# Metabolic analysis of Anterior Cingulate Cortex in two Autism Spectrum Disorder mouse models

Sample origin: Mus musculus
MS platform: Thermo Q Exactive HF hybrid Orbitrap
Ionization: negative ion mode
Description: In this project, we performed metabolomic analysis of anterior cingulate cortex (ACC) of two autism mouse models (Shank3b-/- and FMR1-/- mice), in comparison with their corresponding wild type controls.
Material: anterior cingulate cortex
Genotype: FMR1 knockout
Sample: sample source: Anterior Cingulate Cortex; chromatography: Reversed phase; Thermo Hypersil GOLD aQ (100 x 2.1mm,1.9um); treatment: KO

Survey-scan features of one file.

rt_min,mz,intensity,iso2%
2.03,135.0411,1.2e5,-
2.04,483.1174,1.7e5,-
2.04,173.0823,1.2e5,-
2.05,135.0039,9.0e5,-
2.05,379.1015,2.4e5,-
2.06,135.0609,8.0e5,-
2.06,116.9525,2.6e5,-
2.06,116.9227,4.3e5,-
2.07,135.0024,5.0e5,-
2.08,116.9068,2.5e5,-
2.08,237.9781,2.1e5,-
2.08,234.9130,1.6e5,-
2.08,151.0351,1.6e5,-
2.08,235.9095,2.5e5,-
2.08,234.9899,1.3e5,-
2.10,234.9089,1.6e5,-
2.10,205.0358,1.5e5,-
2.11,116.9054,2.9e5,-
2.11,135.0618,1.9e5,-
2.11,115.0405,4.4e5,-
2.12,323.0442,1.7e5,-
2.12,322.0461,1.5e5,-
2.12,130.0816,1.2e5,-
2.13,175.9630,1.3e5,-
2.13,399.0603,1.3e5,-
2.13,383.0654,1.2e5,-
2.14,368.9845,2.5e5,-
2.14,130.0926,1.6e5,-
2.14,285.2716,1.6e5,-
2.14,245.0671,1.3e5,-
2.14,378.1212,2.9e5,-
2.14,130.0601,2.9e5,-
2.14,130.0821,1.4e5,-
2.15,130.0936,1.6e5,-
2.15,377.1236,1.3e5,-
2.15,100.9340,4.3e5,-
2.15,110.0251,2.8e5,-
2.15,235.9064,2.5e5,-
2.15,374.1576,2.4e5,-
2.15,152.0356,1.2e5,-
2.16,131.9448,1.5e5,-
2.16,386.9953,4.2e5,-
2.16,130.1141,2.9e5,-
2.16,116.9513,2.8e5,-
2.17,244.0661,9.3e5,-
2.17,306.0587,8.6e5,-
2.17,279.0395,8.2e5,-
2.17,200.0568,2.5e5,-
2.17,234.9887,1.2e5,-
2.17,342.9882,6.1e5,-
2.17,360.9986,5.4e5,-
2.17,289.0684,2.9e5,-
2.17,385.9988,1.3e5,-
2.18,121.0299,7.7e5,-
2.18,375.0145,3.7e5,-
2.18,360.0014,4.2e5,-
2.18,124.0408,2.9e5,-
2.18,281.0366,2.7e5,-
2.19,236.9774,1.2e6,-
2.19,303.0842,4.5e5,-
2.19,325.0662,1.4e5,-
2.19,116.9068,2.6e5,-
2.20,359.0039,3.9e5,-
2.21,181.0511,4.6e5,-
2.21,234.9897,1.3e5,-
2.21,113.9266,2.1e5,-
2.21,176.9611,1.2e5,-
2.22,346.0565,2.3e5,-
2.22,235.0421,1.7e5,-
2.22,116.9250,1.2e5,-
2.24,234.9079,1.5e5,-
2.28,130.1139,6.2e5,-
2.28,116.9521,2.6e5,-
2.29,116.9215,5.5e5,-
2.29,374.1576,2.0e5,-
2.29,248.0238,2.4e5,-
2.30,484.0083,2.4e5,-
2.31,354.0768,4.0e5,-
2.31,483.0104,2.9e5,-
2.31,440.9996,2.8e5,-
2.31,389.0510,2.1e5,-
2.31,258.9586,2.1e5,-
2.31,482.0127,1.5e5,-
2.31,247.0265,1.1e6,-
2.31,308.0440,7.2e5,20
2.31,246.0287,7.0e5,-
2.31,293.0322,6.9e5,-
2.31,212.0910,6.6e5,-
2.31,449.1953,4.4e5,-
2.31,364.1056,3.6e5,-
2.31,441.9974,3.3e5,-
2.31,448.1975,1.8e5,-
2.31,235.0392,1.4e5,-
2.32,377.1235,9.0e5,-
2.32,283.1645,3.2e5,-
2.32,116.9319,2.3e5,-
2.32,228.0650,2.0e5,-
2.32,317.1023,1.9e5,-
2.32,272.0996,1.8e5,-
2.32,303.9437,1.5e5,-
